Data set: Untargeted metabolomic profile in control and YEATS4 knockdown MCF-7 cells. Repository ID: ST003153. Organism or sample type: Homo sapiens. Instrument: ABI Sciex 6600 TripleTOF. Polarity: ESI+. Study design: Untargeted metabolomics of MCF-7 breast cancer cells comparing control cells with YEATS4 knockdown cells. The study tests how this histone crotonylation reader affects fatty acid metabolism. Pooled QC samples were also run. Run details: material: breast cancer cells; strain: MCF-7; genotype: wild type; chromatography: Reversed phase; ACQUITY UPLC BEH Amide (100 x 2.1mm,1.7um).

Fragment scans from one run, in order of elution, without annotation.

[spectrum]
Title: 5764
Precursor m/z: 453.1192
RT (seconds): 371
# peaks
mz 238.052 rel_int 999
mz 195.008 rel_int 690
mz 176.997 rel_int 137
mz 216.071 rel_int 117
mz 198.056 rel_int 26
mz 220.043 rel_int 18
mz 62.061 rel_int 15
mz 349.000 rel_int 13

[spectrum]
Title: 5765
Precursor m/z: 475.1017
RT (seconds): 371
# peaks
mz 260.037 rel_int 999
mz 198.983 rel_int 193
mz 238.050 rel_int 139
mz 195.010 rel_int 111
mz 167.983 rel_int 78
mz 177.003 rel_int 18
mz 242.022 rel_int 18
mz 185.999 rel_int 12
mz 216.989 rel_int 12
mz 220.053 rel_int 12
mz 259.253 rel_int 12
mz 321.995 rel_int 12

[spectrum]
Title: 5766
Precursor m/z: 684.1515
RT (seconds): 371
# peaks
mz 469.084 rel_int 999
mz 408.034 rel_int 250
mz 684.142 rel_int 119
mz 260.037 rel_int 83
mz 254.030 rel_int 70
mz 364.990 rel_int 56
mz 429.110 rel_int 41
mz 426.048 rel_int 34
mz 216.069 rel_int 27
mz 198.983 rel_int 20
mz 346.963 rel_int 20
mz 377.030 rel_int 20
mz 167.990 rel_int 14
mz 221.095 rel_int 14
mz 355.091 rel_int 14
mz 623.110 rel_int 14
mz 661.028 rel_int 14

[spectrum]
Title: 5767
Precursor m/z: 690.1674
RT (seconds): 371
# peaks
mz 260.037 rel_int 999
mz 475.102 rel_int 840
mz 469.081 rel_int 112
mz 238.059 rel_int 66
mz 414.034 rel_int 49
mz 497.078 rel_int 48
mz 408.034 rel_int 45
mz 383.049 rel_int 29
mz 629.102 rel_int 21
mz 684.167 rel_int 21
mz 198.989 rel_int 14
mz 254.032 rel_int 14
mz 364.998 rel_int 14
mz 426.042 rel_int 14
mz 429.116 rel_int 14
mz 432.065 rel_int 14
mz 587.074 rel_int 14
mz 687.996 rel_int 14

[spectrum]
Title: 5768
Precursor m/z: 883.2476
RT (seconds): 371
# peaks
mz 453.120 rel_int 999
mz 668.183 rel_int 890
mz 238.052 rel_int 183
mz 475.099 rel_int 82
mz 260.039 rel_int 66
mz 216.077 rel_int 24
mz 607.122 rel_int 24
mz 195.007 rel_int 16
mz 392.054 rel_int 16
mz 431.145 rel_int 16
mz 650.168 rel_int 16
mz 666.139 rel_int 16
mz 690.183 rel_int 16

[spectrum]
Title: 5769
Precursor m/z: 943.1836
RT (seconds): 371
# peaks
mz 728.118 rel_int 999
mz 943.178 rel_int 336
mz 453.126 rel_int 197
mz 668.183 rel_int 149
mz 513.066 rel_int 64
mz 238.057 rel_int 51
mz 667.050 rel_int 51
mz 883.245 rel_int 51
mz 905.224 rel_int 38
mz 216.065 rel_int 26
mz 606.014 rel_int 26
mz 760.026 rel_int 26
mz 821.089 rel_int 26
mz 57.024 rel_int 13
mz 58.022 rel_int 13
mz 201.018 rel_int 13
mz 204.195 rel_int 13
mz 204.858 rel_int 13

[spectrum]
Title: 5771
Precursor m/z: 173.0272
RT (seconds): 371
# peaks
mz 98.986 rel_int 999
mz 70.071 rel_int 172
mz 62.966 rel_int 115
mz 80.981 rel_int 115
mz 84.048 rel_int 115
mz 43.020 rel_int 57
mz 55.055 rel_int 57
mz 66.980 rel_int 57
mz 79.056 rel_int 57
mz 88.000 rel_int 57
mz 94.011 rel_int 57
mz 114.010 rel_int 57
mz 118.068 rel_int 57
mz 128.073 rel_int 57
mz 71.063 rel_int 49
mz 72.082 rel_int 49
mz 119.128 rel_int 49
mz 120.090 rel_int 49

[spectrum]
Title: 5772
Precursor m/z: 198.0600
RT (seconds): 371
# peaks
mz 44.050 rel_int 999
mz 98.975 rel_int 189
mz 54.987 rel_int 67
mz 81.043 rel_int 45
mz 85.031 rel_int 45
mz 153.071 rel_int 45
mz 43.920 rel_int 22
mz 57.034 rel_int 22
mz 84.078 rel_int 22
mz 87.080 rel_int 22
mz 96.070 rel_int 22
mz 97.003 rel_int 22
mz 105.140 rel_int 22
mz 107.864 rel_int 22
mz 111.057 rel_int 22
mz 118.923 rel_int 22
mz 134.052 rel_int 22
mz 149.898 rel_int 22

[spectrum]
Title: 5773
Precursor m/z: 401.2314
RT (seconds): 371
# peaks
mz 401.231 rel_int 999
mz 304.184 rel_int 296
mz 286.159 rel_int 293
mz 116.074 rel_int 276
mz 70.067 rel_int 275
mz 255.155 rel_int 183
mz 130.053 rel_int 137
mz 140.088 rel_int 137
mz 112.089 rel_int 110
mz 210.975 rel_int 110
mz 340.026 rel_int 110
mz 358.033 rel_int 110
mz 115.095 rel_int 82
mz 197.985 rel_int 82
mz 258.165 rel_int 82
mz 342.180 rel_int 82
mz 102.060 rel_int 55
mz 155.084 rel_int 55

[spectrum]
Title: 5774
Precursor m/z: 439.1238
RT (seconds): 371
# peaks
mz 216.066 rel_int 999
mz 44.051 rel_int 717
mz 198.060 rel_int 661
mz 242.067 rel_int 509
mz 62.062 rel_int 427
mz 353.044 rel_int 243
mz 224.061 rel_int 195
mz 285.104 rel_int 195
mz 396.065 rel_int 195
mz 401.231 rel_int 195
mz 173.023 rel_int 146
mz 335.028 rel_int 146
mz 130.050 rel_int 97
mz 286.154 rel_int 97
mz 310.189 rel_int 97
mz 340.039 rel_int 97
mz 378.078 rel_int 97
mz 150.119 rel_int 49

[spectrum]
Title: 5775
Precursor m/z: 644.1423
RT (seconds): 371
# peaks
mz 469.089 rel_int 999
mz 408.035 rel_int 402
mz 346.973 rel_int 88
mz 429.072 rel_int 64
mz 216.074 rel_int 48
mz 377.026 rel_int 48
mz 426.047 rel_int 48
mz 364.997 rel_int 32
mz 368.021 rel_int 32
mz 390.008 rel_int 32
mz 157.969 rel_int 16
mz 173.958 rel_int 16
mz 194.085 rel_int 16
mz 198.062 rel_int 16
mz 198.848 rel_int 16
mz 200.811 rel_int 16
mz 223.975 rel_int 16
mz 229.915 rel_int 16

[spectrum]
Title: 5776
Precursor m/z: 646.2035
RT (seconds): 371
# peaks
mz 216.070 rel_int 999
mz 431.141 rel_int 57
mz 469.086 rel_int 30
mz 198.062 rel_int 29
mz 408.035 rel_int 27
mz 62.058 rel_int 16
mz 471.097 rel_int 16
mz 238.058 rel_int 11
mz 346.970 rel_int 11
mz 382.996 rel_int 11
mz 410.034 rel_int 11

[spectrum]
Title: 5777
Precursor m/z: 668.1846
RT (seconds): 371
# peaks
mz 238.054 rel_int 999
mz 453.113 rel_int 325
mz 216.070 rel_int 88
mz 195.012 rel_int 69
mz 392.053 rel_int 67
mz 475.104 rel_int 31
mz 410.062 rel_int 23
mz 607.110 rel_int 23
mz 177.000 rel_int 15
mz 225.813 rel_int 15
mz 349.010 rel_int 15
mz 361.055 rel_int 15
mz 476.097 rel_int 15
mz 491.051 rel_int 15
mz 493.078 rel_int 15

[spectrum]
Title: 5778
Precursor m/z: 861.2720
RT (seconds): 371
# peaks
mz 431.135 rel_int 999
mz 216.070 rel_int 168
mz 646.212 rel_int 128
mz 238.054 rel_int 106
mz 453.116 rel_int 35
mz 370.078 rel_int 17
mz 429.814 rel_int 17
mz 436.985 rel_int 17
mz 644.185 rel_int 17
mz 686.182 rel_int 17

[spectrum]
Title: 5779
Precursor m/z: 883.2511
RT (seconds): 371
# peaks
mz 453.119 rel_int 999
mz 668.171 rel_int 685
mz 238.054 rel_int 166
mz 431.135 rel_int 86
mz 216.072 rel_int 34
mz 451.726 rel_int 20
mz 607.110 rel_int 20
mz 690.160 rel_int 20
mz 392.048 rel_int 13
mz 456.968 rel_int 13
mz 468.097 rel_int 13
mz 575.020 rel_int 13
mz 646.202 rel_int 13
mz 667.056 rel_int 13
mz 669.174 rel_int 13
mz 707.132 rel_int 13
mz 822.162 rel_int 13

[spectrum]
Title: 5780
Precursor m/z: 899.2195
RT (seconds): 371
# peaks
mz 684.155 rel_int 999
mz 469.083 rel_int 150
mz 668.178 rel_int 120
mz 453.119 rel_int 105
mz 899.206 rel_int 52
mz 216.072 rel_int 23
mz 238.056 rel_int 23
mz 254.023 rel_int 23
mz 408.033 rel_int 15
mz 623.094 rel_int 15
mz 682.076 rel_int 15
mz 703.515 rel_int 15
mz 883.213 rel_int 15

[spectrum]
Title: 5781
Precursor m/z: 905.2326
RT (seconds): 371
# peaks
mz 690.167 rel_int 999
mz 475.101 rel_int 710
mz 684.147 rel_int 137
mz 260.032 rel_int 42
mz 453.125 rel_int 42
mz 238.050 rel_int 32
mz 629.104 rel_int 32
mz 712.148 rel_int 32
mz 86.100 rel_int 21
mz 469.095 rel_int 21
mz 524.157 rel_int 21
mz 582.617 rel_int 21
mz 680.103 rel_int 21
mz 688.020 rel_int 21
mz 703.027 rel_int 21
mz 899.219 rel_int 21
mz 899.552 rel_int 21
mz 216.070 rel_int 11

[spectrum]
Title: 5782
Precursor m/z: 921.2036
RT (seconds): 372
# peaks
mz 706.142 rel_int 999
mz 491.067 rel_int 140
mz 921.198 rel_int 119
mz 690.171 rel_int 70
mz 475.113 rel_int 29
mz 238.056 rel_int 23
mz 645.073 rel_int 23
mz 430.021 rel_int 18
mz 860.156 rel_int 18
mz 254.030 rel_int 12
mz 276.009 rel_int 12
mz 368.965 rel_int 12
mz 614.059 rel_int 12
mz 905.243 rel_int 12

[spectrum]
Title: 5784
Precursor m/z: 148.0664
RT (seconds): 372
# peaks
mz 84.048 rel_int 999
mz 56.052 rel_int 280
mz 41.041 rel_int 82
mz 102.059 rel_int 14
mz 85.033 rel_int 11

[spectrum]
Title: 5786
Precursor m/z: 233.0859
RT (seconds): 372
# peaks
mz 70.067 rel_int 999
mz 74.025 rel_int 611
mz 88.041 rel_int 488
mz 134.047 rel_int 316
mz 72.047 rel_int 227
mz 116.036 rel_int 175
mz 113.075 rel_int 113
mz 46.029 rel_int 65
mz 127.051 rel_int 65
mz 43.017 rel_int 49
mz 86.026 rel_int 49
mz 100.050 rel_int 49
mz 71.070 rel_int 32
mz 114.062 rel_int 32
mz 58.067 rel_int 16
mz 60.049 rel_int 16
mz 76.040 rel_int 16
mz 84.044 rel_int 16

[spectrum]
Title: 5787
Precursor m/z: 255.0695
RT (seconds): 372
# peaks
mz 123.058 rel_int 999
mz 106.031 rel_int 87
mz 69.036 rel_int 65
mz 73.032 rel_int 65
mz 57.034 rel_int 43
mz 78.035 rel_int 43
mz 80.051 rel_int 43
mz 84.052 rel_int 43
mz 85.029 rel_int 43
mz 88.044 rel_int 43
mz 98.977 rel_int 43
mz 116.038 rel_int 43
mz 153.038 rel_int 43
mz 238.045 rel_int 43
mz 40.904 rel_int 22
mz 43.017 rel_int 22
mz 55.018 rel_int 22
mz 61.030 rel_int 22

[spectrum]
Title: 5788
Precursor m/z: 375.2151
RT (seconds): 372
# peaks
mz 375.217 rel_int 999
mz 175.122 rel_int 459
mz 158.096 rel_int 332
mz 245.131 rel_int 288
mz 130.066 rel_int 213
mz 70.068 rel_int 175
mz 116.074 rel_int 154
mz 112.087 rel_int 148
mz 357.204 rel_int 96
mz 60.045 rel_int 93
mz 340.174 rel_int 90
mz 115.086 rel_int 89
mz 74.063 rel_int 78
mz 113.075 rel_int 78
mz 227.120 rel_int 60
mz 86.062 rel_int 48
mz 200.110 rel_int 48
mz 201.095 rel_int 48

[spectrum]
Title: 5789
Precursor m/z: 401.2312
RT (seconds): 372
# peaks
mz 401.231 rel_int 999
mz 340.024 rel_int 546
mz 286.164 rel_int 332
mz 116.071 rel_int 327
mz 358.031 rel_int 327
mz 304.169 rel_int 230
mz 70.068 rel_int 193
mz 322.012 rel_int 191
mz 254.025 rel_int 167
mz 375.214 rel_int 152
mz 210.975 rel_int 145
mz 112.090 rel_int 128
mz 130.056 rel_int 128
mz 158.096 rel_int 128
mz 255.162 rel_int 128
mz 258.165 rel_int 128
mz 265.989 rel_int 128
mz 186.014 rel_int 102

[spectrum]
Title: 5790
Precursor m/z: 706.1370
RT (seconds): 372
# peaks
mz 491.073 rel_int 999
mz 430.009 rel_int 326
mz 276.014 rel_int 195
mz 254.025 rel_int 157
mz 401.223 rel_int 126
mz 368.957 rel_int 120
mz 238.052 rel_int 96
mz 340.008 rel_int 72
mz 645.080 rel_int 72
mz 75.110 rel_int 48
mz 116.070 rel_int 48
mz 136.075 rel_int 48
mz 140.086 rel_int 48
mz 210.979 rel_int 48
mz 258.116 rel_int 48
mz 337.959 rel_int 48
mz 358.033 rel_int 48
mz 399.010 rel_int 48

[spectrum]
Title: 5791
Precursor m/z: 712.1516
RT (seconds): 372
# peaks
mz 497.084 rel_int 999
mz 260.039 rel_int 83
mz 491.070 rel_int 74
mz 712.152 rel_int 44
mz 651.077 rel_int 35
mz 238.052 rel_int 30
mz 276.009 rel_int 18
mz 436.019 rel_int 18
mz 590.012 rel_int 18
mz 198.987 rel_int 12
mz 211.028 rel_int 12
mz 258.125 rel_int 12
mz 374.972 rel_int 12
mz 430.030 rel_int 12
mz 475.107 rel_int 12
mz 528.982 rel_int 12
mz 620.081 rel_int 12
mz 645.091 rel_int 12

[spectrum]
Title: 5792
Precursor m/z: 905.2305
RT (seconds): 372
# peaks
mz 690.160 rel_int 999
mz 475.101 rel_int 431
mz 905.217 rel_int 144
mz 497.084 rel_int 89
mz 238.060 rel_int 22
mz 260.036 rel_int 22
mz 629.097 rel_int 22
mz 712.145 rel_int 22
mz 414.042 rel_int 15
mz 593.475 rel_int 15
mz 598.085 rel_int 15
mz 624.207 rel_int 15

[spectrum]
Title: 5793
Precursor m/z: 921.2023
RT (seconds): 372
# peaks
mz 706.130 rel_int 999
mz 921.203 rel_int 129
mz 491.073 rel_int 106
mz 690.160 rel_int 59
mz 475.098 rel_int 52
mz 645.084 rel_int 46
mz 905.200 rel_int 32
mz 238.058 rel_int 16
mz 430.012 rel_int 16
mz 703.981 rel_int 16
mz 848.453 rel_int 16
mz 894.959 rel_int 16

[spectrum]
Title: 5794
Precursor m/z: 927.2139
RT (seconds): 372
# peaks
mz 712.145 rel_int 999
mz 927.210 rel_int 294
mz 497.087 rel_int 290
mz 706.138 rel_int 102
mz 651.095 rel_int 31
mz 921.194 rel_int 31
mz 238.047 rel_int 15
mz 491.980 rel_int 15
mz 866.164 rel_int 15
mz 905.277 rel_int 15

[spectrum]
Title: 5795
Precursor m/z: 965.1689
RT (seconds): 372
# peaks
mz 965.159 rel_int 999
mz 750.119 rel_int 118
mz 712.145 rel_int 33
mz 904.123 rel_int 31
mz 927.201 rel_int 17
mz 497.068 rel_int 10
mz 566.943 rel_int 10
mz 728.135 rel_int 10
mz 140.929 rel_int 7
mz 238.054 rel_int 7
mz 513.049 rel_int 7
mz 627.983 rel_int 7
mz 689.027 rel_int 7
mz 707.139 rel_int 7
mz 843.050 rel_int 7
mz 892.707 rel_int 7
mz 895.569 rel_int 7
mz 927.471 rel_int 7

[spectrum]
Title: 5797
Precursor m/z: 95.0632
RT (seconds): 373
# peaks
mz 41.042 rel_int 999
mz 54.038 rel_int 999
mz 44.000 rel_int 500
mz 67.044 rel_int 500
mz 68.054 rel_int 500
mz 42.033 rel_int 428
mz 42.949 rel_int 428
mz 49.950 rel_int 428
mz 51.036 rel_int 428
mz 51.968 rel_int 428
mz 54.963 rel_int 428
mz 59.990 rel_int 428
mz 63.896 rel_int 428
mz 64.951 rel_int 428
mz 65.891 rel_int 428
mz 68.943 rel_int 428
mz 70.070 rel_int 428
mz 71.887 rel_int 428

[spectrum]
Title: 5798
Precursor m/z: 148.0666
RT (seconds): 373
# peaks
mz 84.048 rel_int 999
mz 56.051 rel_int 384
mz 41.041 rel_int 134
mz 102.059 rel_int 18
mz 85.033 rel_int 16

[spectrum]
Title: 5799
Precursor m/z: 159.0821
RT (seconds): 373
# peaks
mz 84.048 rel_int 999
mz 56.051 rel_int 273
mz 70.067 rel_int 120
mz 102.059 rel_int 17
mz 85.031 rel_int 15
mz 41.040 rel_int 12

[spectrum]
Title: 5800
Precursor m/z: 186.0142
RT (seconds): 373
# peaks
mz 121.992 rel_int 999
mz 96.013 rel_int 799
mz 140.001 rel_int 799
mz 67.982 rel_int 599
mz 56.969 rel_int 400
mz 70.069 rel_int 400
mz 127.007 rel_int 400
mz 140.994 rel_int 400
mz 44.051 rel_int 200
mz 60.060 rel_int 200
mz 69.012 rel_int 200
mz 71.074 rel_int 200
mz 72.083 rel_int 200
mz 83.065 rel_int 200
mz 86.062 rel_int 200
mz 90.884 rel_int 200
mz 94.981 rel_int 200
mz 98.977 rel_int 200

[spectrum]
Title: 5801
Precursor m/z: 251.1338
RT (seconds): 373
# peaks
mz 130.051 rel_int 999
mz 84.045 rel_int 636
mz 223.985 rel_int 325
mz 98.062 rel_int 266
mz 152.077 rel_int 212
mz 114.063 rel_int 159
mz 170.086 rel_int 159
mz 69.037 rel_int 106
mz 87.047 rel_int 106
mz 102.057 rel_int 106
mz 104.075 rel_int 106
mz 104.873 rel_int 106
mz 124.086 rel_int 106
mz 126.060 rel_int 106
mz 128.075 rel_int 106
mz 142.056 rel_int 106
mz 196.964 rel_int 106
mz 216.095 rel_int 106

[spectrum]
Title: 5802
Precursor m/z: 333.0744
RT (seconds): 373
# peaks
mz 186.012 rel_int 999
mz 168.001 rel_int 342
mz 140.006 rel_int 263
mz 204.022 rel_int 70
mz 121.998 rel_int 68
mz 297.051 rel_int 52
mz 315.061 rel_int 45
mz 96.013 rel_int 36
mz 130.056 rel_int 27
mz 84.048 rel_int 18
mz 124.012 rel_int 18
mz 140.996 rel_int 18
mz 168.989 rel_int 18
mz 185.030 rel_int 18
mz 240.116 rel_int 18
mz 251.052 rel_int 18
mz 269.053 rel_int 18
mz 270.034 rel_int 18

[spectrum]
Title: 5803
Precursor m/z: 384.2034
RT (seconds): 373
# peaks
mz 70.068 rel_int 999
mz 269.132 rel_int 763
mz 270.117 rel_int 758
mz 186.016 rel_int 725
mz 155.089 rel_int 626
mz 110.073 rel_int 376
mz 116.077 rel_int 376
mz 196.063 rel_int 376
mz 127.094 rel_int 250
mz 168.002 rel_int 250
mz 171.082 rel_int 250
mz 195.014 rel_int 250
mz 224.111 rel_int 250
mz 230.118 rel_int 250
mz 238.054 rel_int 250
mz 241.147 rel_int 250
mz 384.207 rel_int 250
mz 58.033 rel_int 125

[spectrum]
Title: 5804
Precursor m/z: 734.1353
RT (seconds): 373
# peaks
mz 734.131 rel_int 999
mz 497.083 rel_int 274
mz 260.041 rel_int 60
mz 519.169 rel_int 40
mz 673.087 rel_int 40
mz 54.071 rel_int 20
mz 70.067 rel_int 20
mz 171.947 rel_int 20
mz 232.246 rel_int 20
mz 233.935 rel_int 20
mz 235.299 rel_int 20
mz 247.745 rel_int 20
mz 254.032 rel_int 20
mz 270.103 rel_int 20
mz 303.020 rel_int 20
mz 305.248 rel_int 20
mz 324.381 rel_int 20
mz 372.995 rel_int 20

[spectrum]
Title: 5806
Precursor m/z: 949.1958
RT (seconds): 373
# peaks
mz 949.188 rel_int 999
mz 734.135 rel_int 342
mz 348.083 rel_int 169
mz 888.118 rel_int 52
mz 439.132 rel_int 45
mz 786.200 rel_int 40
mz 550.948 rel_int 22
mz 786.484 rel_int 22
mz 428.050 rel_int 14
mz 497.096 rel_int 14
mz 673.080 rel_int 14
mz 712.140 rel_int 14
mz 183.148 rel_int 7
mz 245.836 rel_int 7
mz 263.782 rel_int 7
mz 275.780 rel_int 7
mz 280.072 rel_int 7
mz 283.765 rel_int 7

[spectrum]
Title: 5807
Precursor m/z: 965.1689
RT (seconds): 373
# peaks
mz 965.158 rel_int 999
mz 750.099 rel_int 109
mz 949.175 rel_int 68
mz 734.138 rel_int 48
mz 904.096 rel_int 36
mz 566.926 rel_int 21
mz 728.119 rel_int 21
mz 238.047 rel_int 14
mz 362.737 rel_int 14
mz 689.048 rel_int 14
mz 178.830 rel_int 7
mz 187.966 rel_int 7
mz 194.874 rel_int 7
mz 195.222 rel_int 7
mz 207.106 rel_int 7
mz 227.821 rel_int 7
mz 246.102 rel_int 7
mz 252.122 rel_int 7

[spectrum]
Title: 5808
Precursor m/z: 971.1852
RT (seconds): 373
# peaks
mz 971.184 rel_int 999
mz 965.180 rel_int 249
mz 824.150 rel_int 43
mz 734.135 rel_int 43
mz 756.185 rel_int 26
mz 265.313 rel_int 17
mz 341.214 rel_int 17
mz 497.086 rel_int 17
mz 498.999 rel_int 17
mz 531.331 rel_int 17
mz 593.488 rel_int 17
mz 729.534 rel_int 17
mz 750.126 rel_int 17
mz 799.480 rel_int 17
mz 855.895 rel_int 17
mz 968.195 rel_int 17
mz 156.837 rel_int 9
mz 181.885 rel_int 9

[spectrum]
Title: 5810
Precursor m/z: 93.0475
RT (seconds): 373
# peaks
mz 66.036 rel_int 999
mz 93.046 rel_int 999
mz 40.051 rel_int 333
mz 40.969 rel_int 285
mz 41.938 rel_int 285
mz 43.998 rel_int 285
mz 49.031 rel_int 285
mz 50.931 rel_int 285
mz 53.005 rel_int 285
mz 56.049 rel_int 285
mz 56.944 rel_int 285
mz 57.977 rel_int 285
mz 59.088 rel_int 285
mz 60.963 rel_int 285
mz 62.087 rel_int 285
mz 64.933 rel_int 285
mz 67.962 rel_int 285
mz 71.004 rel_int 285

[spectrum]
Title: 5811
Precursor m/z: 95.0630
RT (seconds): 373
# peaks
mz 68.052 rel_int 999
mz 54.035 rel_int 749
mz 95.064 rel_int 500
mz 42.035 rel_int 250
mz 55.038 rel_int 250
mz 58.030 rel_int 250
mz 63.886 rel_int 250
mz 67.042 rel_int 250
mz 75.024 rel_int 250
mz 88.034 rel_int 250
mz 40.049 rel_int 214
mz 41.036 rel_int 214
mz 41.934 rel_int 214
mz 42.910 rel_int 214
mz 44.072 rel_int 214
mz 46.043 rel_int 214
mz 48.026 rel_int 214
mz 49.006 rel_int 214

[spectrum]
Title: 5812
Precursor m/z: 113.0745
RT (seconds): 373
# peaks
mz 70.068 rel_int 999
mz 42.033 rel_int 500
mz 43.031 rel_int 500
mz 50.008 rel_int 500
mz 57.037 rel_int 500
mz 69.046 rel_int 500
mz 72.053 rel_int 500
mz 79.026 rel_int 500
mz 80.046 rel_int 500
mz 81.064 rel_int 500
mz 96.048 rel_int 500
mz 41.057 rel_int 428
mz 44.923 rel_int 428
mz 47.986 rel_int 428
mz 52.019 rel_int 428
mz 53.003 rel_int 428
mz 55.054 rel_int 428
mz 56.054 rel_int 428

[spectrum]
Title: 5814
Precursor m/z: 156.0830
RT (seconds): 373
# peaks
mz 110.074 rel_int 999
mz 83.063 rel_int 689
mz 93.047 rel_int 392
mz 82.055 rel_int 152
mz 56.051 rel_int 93
mz 95.063 rel_int 83
mz 81.046 rel_int 68
mz 68.052 rel_int 41
mz 66.035 rel_int 18
mz 84.047 rel_int 12
mz 41.039 rel_int 10

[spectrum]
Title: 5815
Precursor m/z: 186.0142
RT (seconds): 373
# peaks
mz 110.074 rel_int 999
mz 83.063 rel_int 720
mz 93.046 rel_int 375
mz 82.054 rel_int 155
mz 95.060 rel_int 65
mz 56.049 rel_int 56
mz 81.050 rel_int 51
mz 121.995 rel_int 46
mz 66.034 rel_int 37
mz 68.052 rel_int 37
mz 96.012 rel_int 28
mz 140.000 rel_int 28
mz 56.966 rel_int 19
mz 69.048 rel_int 19
mz 70.064 rel_int 19
mz 93.997 rel_int 19
mz 118.872 rel_int 19
mz 124.007 rel_int 19

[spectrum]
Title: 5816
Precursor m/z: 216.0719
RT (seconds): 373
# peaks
mz 44.050 rel_int 999
mz 98.986 rel_int 59
mz 62.061 rel_int 22

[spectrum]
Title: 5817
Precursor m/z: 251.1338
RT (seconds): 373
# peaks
mz 130.051 rel_int 999
mz 84.044 rel_int 944
mz 98.065 rel_int 307
mz 114.058 rel_int 307
mz 128.075 rel_int 307
mz 152.072 rel_int 307
mz 216.093 rel_int 307
mz 69.040 rel_int 230
mz 86.062 rel_int 230
mz 102.059 rel_int 230
mz 170.086 rel_int 230
mz 188.095 rel_int 230
mz 44.052 rel_int 154
mz 68.050 rel_int 154
mz 88.024 rel_int 154
mz 98.984 rel_int 154
mz 122.087 rel_int 154
mz 124.082 rel_int 154

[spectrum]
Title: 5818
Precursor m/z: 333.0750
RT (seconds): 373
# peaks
mz 186.012 rel_int 999
mz 168.001 rel_int 357
mz 140.003 rel_int 181
mz 315.064 rel_int 47
mz 121.997 rel_int 31
mz 124.010 rel_int 28
mz 204.030 rel_int 28
mz 270.039 rel_int 28
mz 84.047 rel_int 17
mz 140.989 rel_int 17
mz 56.965 rel_int 11
mz 67.982 rel_int 11
mz 96.012 rel_int 11
mz 130.054 rel_int 11
mz 169.000 rel_int 11
mz 185.034 rel_int 11
mz 251.050 rel_int 11
mz 253.056 rel_int 11

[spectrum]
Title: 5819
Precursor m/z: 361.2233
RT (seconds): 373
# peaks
mz 84.083 rel_int 999
mz 129.107 rel_int 864
mz 186.014 rel_int 732
mz 214.009 rel_int 724
mz 147.120 rel_int 660
mz 74.064 rel_int 500
mz 130.088 rel_int 481
mz 248.172 rel_int 399
mz 168.006 rel_int 334
mz 60.046 rel_int 267
mz 106.050 rel_int 267
mz 120.083 rel_int 267
mz 140.005 rel_int 267
mz 183.988 rel_int 267
mz 86.063 rel_int 200
mz 117.068 rel_int 200
mz 170.009 rel_int 200
mz 187.118 rel_int 200

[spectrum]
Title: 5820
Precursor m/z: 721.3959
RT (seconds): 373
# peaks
mz 721.396 rel_int 999
mz 147.117 rel_int 12
mz 616.376 rel_int 8
mz 703.395 rel_int 8

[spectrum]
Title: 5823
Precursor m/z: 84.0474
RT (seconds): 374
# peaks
mz 56.052 rel_int 999
mz 84.047 rel_int 416
mz 41.041 rel_int 348
mz 42.036 rel_int 80
mz 55.019 rel_int 78
mz 44.015 rel_int 49
mz 43.009 rel_int 29
mz 54.013 rel_int 29
mz 66.038 rel_int 20

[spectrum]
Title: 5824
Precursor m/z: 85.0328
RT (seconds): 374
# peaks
mz 57.054 rel_int 999
mz 56.049 rel_int 799
mz 42.036 rel_int 599
mz 54.036 rel_int 400
mz 43.040 rel_int 200
mz 44.008 rel_int 200
mz 40.002 rel_int 171
mz 41.041 rel_int 171
mz 45.018 rel_int 171
mz 48.996 rel_int 171
mz 49.999 rel_int 171
mz 51.079 rel_int 171
mz 55.008 rel_int 171
mz 56.911 rel_int 171
mz 58.016 rel_int 171
mz 59.922 rel_int 171
mz 60.936 rel_int 171
mz 66.973 rel_int 171

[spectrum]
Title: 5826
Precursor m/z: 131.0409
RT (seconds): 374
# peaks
mz 85.051 rel_int 999
mz 57.054 rel_int 598
mz 84.047 rel_int 556
mz 56.050 rel_int 259
mz 42.043 rel_int 230
mz 71.014 rel_int 125
mz 41.041 rel_int 100
mz 40.029 rel_int 75
mz 45.035 rel_int 75
mz 40.920 rel_int 25
mz 43.002 rel_int 25
mz 44.015 rel_int 25
mz 53.012 rel_int 25
mz 86.035 rel_int 25
mz 103.054 rel_int 25
mz 117.903 rel_int 25
mz 56.911 rel_int 21
mz 59.045 rel_int 21

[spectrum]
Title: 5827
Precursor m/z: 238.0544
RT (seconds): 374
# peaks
mz 195.014 rel_int 999
mz 115.039 rel_int 244
mz 126.061 rel_int 244
mz 57.055 rel_int 162
mz 59.047 rel_int 162
mz 85.050 rel_int 162
mz 125.077 rel_int 162
mz 65.029 rel_int 81
mz 70.067 rel_int 81
mz 80.979 rel_int 81
mz 84.047 rel_int 81
mz 87.039 rel_int 81
mz 97.081 rel_int 81
mz 116.946 rel_int 81
mz 120.967 rel_int 81
mz 140.011 rel_int 81
mz 170.922 rel_int 81
mz 176.981 rel_int 81

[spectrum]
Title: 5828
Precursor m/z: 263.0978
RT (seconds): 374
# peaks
mz 60.045 rel_int 999
mz 88.042 rel_int 431
mz 102.057 rel_int 168
mz 74.027 rel_int 163
mz 134.050 rel_int 136
mz 112.044 rel_int 104
mz 116.035 rel_int 104
mz 157.064 rel_int 84
mz 111.062 rel_int 63
mz 70.031 rel_int 42
mz 84.044 rel_int 42
mz 87.059 rel_int 42
mz 130.055 rel_int 42
mz 195.012 rel_int 42
mz 42.033 rel_int 21
mz 43.018 rel_int 21
mz 66.019 rel_int 21
mz 86.006 rel_int 21

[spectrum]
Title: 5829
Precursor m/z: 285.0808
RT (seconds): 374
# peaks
mz 60.046 rel_int 999
mz 168.001 rel_int 599
mz 186.016 rel_int 599
mz 88.911 rel_int 400
mz 110.076 rel_int 400
mz 140.006 rel_int 400
mz 156.039 rel_int 400
mz 170.051 rel_int 400
mz 285.083 rel_int 400
mz 52.994 rel_int 200
mz 58.068 rel_int 200
mz 64.060 rel_int 200
mz 68.895 rel_int 200
mz 69.035 rel_int 200
mz 70.068 rel_int 200
mz 78.066 rel_int 200
mz 83.064 rel_int 200
mz 84.067 rel_int 200

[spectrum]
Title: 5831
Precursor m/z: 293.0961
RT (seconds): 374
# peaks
mz 293.092 rel_int 999
mz 58.066 rel_int 540
mz 84.046 rel_int 362
mz 130.051 rel_int 315
mz 147.079 rel_int 215
mz 148.054 rel_int 108
mz 175.126 rel_int 108
mz 57.031 rel_int 54
mz 66.052 rel_int 54
mz 79.910 rel_int 54
mz 82.092 rel_int 54
mz 95.052 rel_int 54
mz 110.077 rel_int 54
mz 124.081 rel_int 54
mz 141.068 rel_int 54
mz 156.048 rel_int 54
mz 161.097 rel_int 54
mz 169.105 rel_int 54

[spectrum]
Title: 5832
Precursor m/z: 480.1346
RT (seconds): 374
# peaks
mz 333.078 rel_int 999
mz 315.064 rel_int 412
mz 186.012 rel_int 325
mz 168.001 rel_int 48
mz 148.064 rel_int 32
mz 199.121 rel_int 32
mz 130.050 rel_int 16
mz 139.832 rel_int 16
mz 140.005 rel_int 16
mz 165.963 rel_int 16
mz 176.059 rel_int 16
mz 202.227 rel_int 16
mz 202.759 rel_int 16
mz 234.042 rel_int 16
mz 240.844 rel_int 16
mz 261.041 rel_int 16
mz 269.056 rel_int 16
mz 270.032 rel_int 16

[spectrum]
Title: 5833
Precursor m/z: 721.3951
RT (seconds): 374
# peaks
mz 721.396 rel_int 999
mz 315.061 rel_int 10
mz 333.080 rel_int 10
mz 574.103 rel_int 6
mz 634.363 rel_int 6
mz 704.380 rel_int 6
mz 719.129 rel_int 6

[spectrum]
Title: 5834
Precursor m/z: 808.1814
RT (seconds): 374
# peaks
mz 721.396 rel_int 999
mz 808.171 rel_int 738
mz 461.105 rel_int 628
mz 250.102 rel_int 103
mz 557.125 rel_int 77
mz 655.124 rel_int 77
mz 479.116 rel_int 51
mz 559.097 rel_int 51
mz 630.366 rel_int 51
mz 661.087 rel_int 51
mz 673.138 rel_int 51
mz 721.917 rel_int 51
mz 181.022 rel_int 26
mz 181.154 rel_int 26
mz 186.916 rel_int 26
mz 188.074 rel_int 26
mz 200.112 rel_int 26
mz 203.181 rel_int 26
